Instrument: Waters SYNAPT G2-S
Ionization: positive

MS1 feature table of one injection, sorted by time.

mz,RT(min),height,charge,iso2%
759.206,6.87,3.1e2,-,-
346.308,6.87,2.1e2,-,-
195.121,6.87,1.2e2,-,-
177.112,6.87,1.2e2,-,-
638.299,6.89,1.4e2,-,-
308.219,6.89,1.2e2,-,-
299.150,6.91,2.1e2,-,-
227.107,6.91,1.7e2,-,-
130.087,6.91,1.6e2,-,-
148.087,6.91,1.3e2,-,-
388.390,6.92,1.8e2,-,-
658.508,6.92,1.3e2,-,-
833.240,6.94,4.7e2,1,47
459.474,6.94,3.4e2,-,-
133.062,6.94,1.8e2,-,-
355.068,6.94,1.2e2,-,-
752.241,6.96,2.1e2,-,-
226.183,6.96,1.4e2,-,-
125.072,6.96,1.2e2,-,-
306.305,6.98,3.8e2,-,-
230.140,6.98,3.6e2,-,-
166.097,6.98,1.4e2,-,-
217.106,6.98,1.3e2,-,-
112.112,6.99,2.9e2,-,-
230.247,6.99,2.3e2,-,-
187.124,6.99,1.3e2,-,-
171.149,7.02,3.2e2,-,-
199.191,7.02,2.9e2,-,-
752.227,7.02,2.3e2,1,-
258.279,7.02,1.8e2,-,-
138.092,7.02,1.2e2,-,-
610.183,7.04,4.1e2,-,-
710.208,7.04,2.4e2,-,-
550.628,7.04,2.0e2,-,-
610.179,7.06,3.4e2,-,-
241.273,7.06,1.7e2,-,-
144.926,7.07,1.4e2,-,-
254.101,7.09,3.3e2,-,-
173.080,7.09,1.3e2,-,-
326.377,7.11,2.3e2,-,-
354.286,7.11,2.3e2,-,-
176.876,7.11,1.9e2,-,-
388.395,7.11,1.8e2,-,-
710.198,7.12,3.3e2,-,-
268.297,7.14,2.4e2,-,-
157.134,7.14,1.4e2,-,-
199.180,7.14,1.2e2,-,-
693.179,7.16,2.1e2,-,-
835.228,7.16,1.7e2,-,-
515.536,7.18,3.8e2,-,-
188.175,7.18,1.8e2,-,-
180.904,7.18,1.2e2,-,-
638.304,7.18,1.2e2,-,-
194.154,7.19,2.7e2,-,-
758.231,7.19,2.4e2,-,-
487.510,7.19,1.5e2,-,-
187.125,7.19,1.4e2,-,-
217.104,7.21,2.8e2,-,-
280.097,7.24,2.5e2,-,-
687.206,7.24,2.1e2,-,-
429.239,7.24,1.3e2,-,-
348.327,7.26,2.3e2,-,-
146.165,7.26,1.4e2,-,-
236.147,7.29,2.2e2,-,-
144.929,7.29,2.1e2,-,-
686.190,7.31,2.9e2,-,-
760.208,7.31,2.6e2,-,-
388.394,7.31,1.4e2,-,-
126.052,7.31,1.3e2,-,-
376.356,7.32,1.3e2,-,-
710.207,7.34,2.9e2,-,-
180.102,7.34,1.6e2,-,-
207.124,7.34,1.6e2,-,-
335.337,7.34,1.3e2,-,-
326.372,7.36,1.8e2,-,-
348.323,7.38,2.5e2,-,-
226.180,7.39,2.8e2,-,-
159.007,7.41,1.2e2,-,-
686.206,7.43,3.0e2,-,-
762.218,7.43,1.9e2,-,-
711.208,7.43,1.8e2,-,-
175.132,7.43,1.5e2,-,-
684.217,7.44,1.8e2,-,-
125.090,7.44,1.3e2,-,-
832.230,7.46,4.2e2,-,-
685.212,7.46,2.0e2,-,-
258.279,7.48,2.5e2,-,-
335.342,7.48,1.6e2,-,-
388.389,7.48,1.3e2,-,-
309.164,7.50,1.4e2,-,-
760.207,7.51,3.8e2,1,-
169.133,7.51,3.0e2,-,-
693.169,7.51,1.2e2,-,-
514.525,7.53,4.5e2,-,-
515.540,7.56,3.7e2,-,-
241.271,7.56,3.6e2,-,-
611.187,7.56,1.3e2,-,-
429.238,7.56,1.2e2,-,-
362.371,7.58,4.4e2,-,-
487.504,7.58,3.4e2,-,-
348.325,7.58,3.3e2,-,-
256.119,7.58,1.4e2,-,-
526.426,7.58,1.2e2,-,-
308.216,7.59,1.9e2,-,-
212.090,7.59,1.6e2,-,-
129.139,7.61,3.1e2,-,-
227.107,7.61,1.8e2,-,-
612.179,7.61,1.6e2,-,-
150.111,7.61,1.3e2,-,-
684.190,7.63,2.4e2,-,-
187.126,7.63,1.7e2,-,-
212.851,7.63,1.6e2,-,-
189.113,7.63,1.5e2,-,-
761.214,7.64,4.1e2,-,-
171.149,7.64,3.2e2,-,-
487.507,7.64,2.6e2,-,-
144.102,7.64,1.9e2,-,-
271.168,7.64,1.5e2,-,-
124.024,7.64,1.5e2,-,-
731.130,7.64,1.2e2,-,-
834.243,7.66,3.2e2,1,-
268.298,7.66,3.0e2,-,-
833.249,7.66,2.0e2,-,-
330.202,7.66,1.5e2,-,-
173.079,7.66,1.4e2,-,-
255.133,7.66,1.4e2,-,-
207.124,7.68,1.8e2,-,-
247.168,7.68,1.6e2,-,-
210.111,7.68,1.3e2,-,-
194.117,7.70,3.4e2,-,-
194.154,7.70,3.0e2,-,-
375.098,7.70,2.3e2,-,-
376.356,7.70,1.5e2,-,-
275.206,7.70,1.5e2,-,-
107.060,7.70,1.4e2,-,-
166.097,7.70,1.2e2,-,-
217.104,7.71,2.6e2,-,-
149.023,7.71,2.5e2,-,-
693.181,7.71,1.6e2,-,-
429.240,7.71,1.5e2,-,-
230.140,7.73,3.1e2,-,-
423.197,7.73,2.2e2,-,-
181.169,7.73,1.6e2,-,-
332.306,7.73,1.5e2,-,-
354.283,7.75,2.8e2,-,-
751.243,7.75,2.0e2,-,-
175.133,7.75,1.7e2,-,-
459.476,7.76,3.4e2,-,-
240.233,7.76,1.3e2,-,-
236.149,7.78,4.0e2,-,-
170.128,7.78,3.2e2,-,-
258.279,7.78,2.4e2,-,-
160.901,7.78,2.1e2,-,-
515.538,7.80,3.9e2,-,-
752.236,7.80,3.2e2,-,-
176.876,7.80,2.2e2,-,-
711.201,7.80,1.7e2,-,-
399.250,7.80,1.4e2,-,-
612.189,7.80,1.2e2,-,-
374.339,7.83,1.7e2,-,-
381.147,7.83,1.4e2,-,-
247.164,7.83,1.4e2,-,-
188.175,7.84,2.0e2,-,-
762.219,7.84,1.9e2,-,-
199.181,7.84,1.4e2,-,-
178.949,7.86,2.9e2,-,-
227.110,7.86,2.7e2,-,-
835.243,7.86,1.9e2,-,-
388.390,7.86,1.5e2,-,-
834.252,7.88,2.3e2,-,-
170.079,7.88,1.6e2,-,-
761.216,7.90,3.5e2,-,-
268.300,7.90,3.5e2,-,-
169.134,7.90,3.1e2,-,-
611.179,7.90,1.8e2,-,-
199.193,7.90,1.2e2,-,-
487.499,7.91,1.7e2,-,-
226.142,7.91,1.5e2,-,-
333.016,7.95,1.3e2,-,-
146.165,7.96,1.6e2,-,-
612.179,7.96,1.3e2,-,-
326.379,7.98,2.4e2,-,-
687.206,7.98,1.9e2,-,-
283.129,7.98,1.3e2,-,-
752.230,8.00,1.8e2,-,-
762.212,8.00,1.7e2,-,-
611.186,8.00,1.5e2,-,-
196.878,8.02,2.4e2,-,-
688.197,8.02,1.6e2,-,-
247.167,8.02,1.4e2,-,-
374.339,8.03,1.9e2,-,-
175.133,8.03,1.8e2,-,-
326.375,8.03,1.7e2,-,-
335.344,8.03,1.3e2,-,-
751.229,8.05,4.1e2,-,-
710.211,8.05,3.0e2,1,-
111.092,8.07,3.6e2,-,-
346.310,8.07,2.4e2,-,-
299.109,8.07,1.9e2,-,-
388.390,8.10,2.2e2,-,-
